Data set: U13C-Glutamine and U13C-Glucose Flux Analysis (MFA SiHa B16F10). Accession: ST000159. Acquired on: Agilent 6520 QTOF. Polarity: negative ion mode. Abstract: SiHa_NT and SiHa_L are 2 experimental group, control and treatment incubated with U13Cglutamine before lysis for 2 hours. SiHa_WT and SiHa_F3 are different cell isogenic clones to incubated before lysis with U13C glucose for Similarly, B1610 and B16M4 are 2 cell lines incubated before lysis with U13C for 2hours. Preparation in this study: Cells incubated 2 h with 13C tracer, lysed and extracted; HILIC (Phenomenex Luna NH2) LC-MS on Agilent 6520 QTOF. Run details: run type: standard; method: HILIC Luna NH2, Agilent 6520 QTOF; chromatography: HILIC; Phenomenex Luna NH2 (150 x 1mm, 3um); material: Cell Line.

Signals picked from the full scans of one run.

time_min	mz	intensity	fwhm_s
2.53	293.890	4.9e3	5
2.53	155.946	4.9e3	8
2.53	176.045	4.7e3	9
2.53	156.945	3.8e3	8
2.53	1001.920	3.8e3	30
2.53	645.536	3.4e3	8
2.53	312.986	3.3e3	5
2.53	999.921	3.3e3	38
2.53	982.996	2.9e3	20
2.53	705.991	2.8e3	37
2.53	274.880	2.7e3	5
2.53	430.833	2.3e3	5
2.53	412.825	2.1e3	5
2.53	940.001	2.1e3	11
2.53	263.006	2.0e3	6
2.53	727.994	1.7e3	10
2.55	405.155	2.7e4	14
2.55	331.267	2.1e4	7
2.55	211.079	1.1e4	10
2.55	289.058	7.7e3	7
2.55	93.035	5.7e3	10
2.55	679.547	5.4e3	22
2.55	409.245	4.1e3	7
2.55	294.890	3.8e3	8
2.55	146.027	2.0e3	13
2.55	233.045	1.7e3	13
2.57	441.132	8.3e3	23
2.57	678.551	4.3e3	18
2.57	367.243	2.7e3	31
2.58	235.181	5.1e3	11
2.58	212.078	2.3e3	19
2.60	271.100	1.1e4	11
2.60	59.015	8.7e3	16
2.60	233.154	4.5e3	7
2.60	681.554	2.1e3	8
2.60	682.571	1.8e3	23
2.62	391.288	1.3e4	42
2.63	417.073	6.4e3	12
2.72	435.083	2.5e3	25
2.73	208.933	2.3e3	11
2.90	258.920	2.3e3	58
2.95	194.935	2.2e3	13
3.03	465.159	1.9e3	17
3.03	249.035	1.9e3	7
3.05	421.226	1.6e4	14
3.05	335.226	3.9e3	14
3.07	351.221	2.4e3	15
3.07	395.246	1.8e3	10
3.08	307.195	4.6e3	14
3.08	321.210	4.3e3	13
3.10	337.206	2.3e3	15
3.10	367.233	2.2e3	13
3.10	381.232	1.9e3	14
3.12	465.302	2.2e3	17
3.15	293.179	9.2e3	15
3.15	309.175	3.2e3	13
3.17	194.938	1.8e3	41
3.20	279.164	3.6e3	14
3.20	353.202	2.6e3	13
3.20	397.227	1.7e3	17
3.22	367.243	1.7e3	113
3.25	283.067	2.0e3	13
3.27	265.147	2.0e4	17
3.27	339.198	4.3e3	13
3.32	325.184	7.9e3	16
3.35	311.168	6.0e3	14
3.40	297.152	2.4e3	11
3.63	251.095	7.2e3	15
3.67	285.099	4.2e3	94
3.70	248.972	1.1e4	603
3.70	311.295	3.9e3	18
3.72	281.248	3.3e3	18
3.73	283.264	1.5e5	17
3.75	269.248	7.3e3	17
3.77	465.161	1.8e3	40
3.78	339.326	2.1e3	19
3.80	379.251	5.6e3	17
3.83	255.233	1.2e5	16
3.87	351.220	4.6e3	19
3.92	249.032	2.3e3	41
3.92	211.077	1.8e3	45
3.93	194.938	1.9e3	73
3.95	241.217	7.6e3	17
4.02	367.357	3.1e3	24
4.03	227.201	1.1e4	18
4.08	313.217	1.1e4	18
4.15	289.062	2.1e3	6
4.17	303.232	5.9e3	17
4.18	301.216	3.7e3	32
4.27	299.202	1.4e4	17
4.32	199.170	4.9e3	18
4.35	289.060	2.0e3	74
4.37	465.162	1.7e3	13
4.52	293.176	1.7e3	13
4.63	171.138	2.8e3	27
4.67	249.033	2.4e3	17
4.90	211.076	2.0e3	37
4.93	157.123	5.4e3	26
4.95	465.162	1.7e3	47
5.03	289.058	1.9e3	6
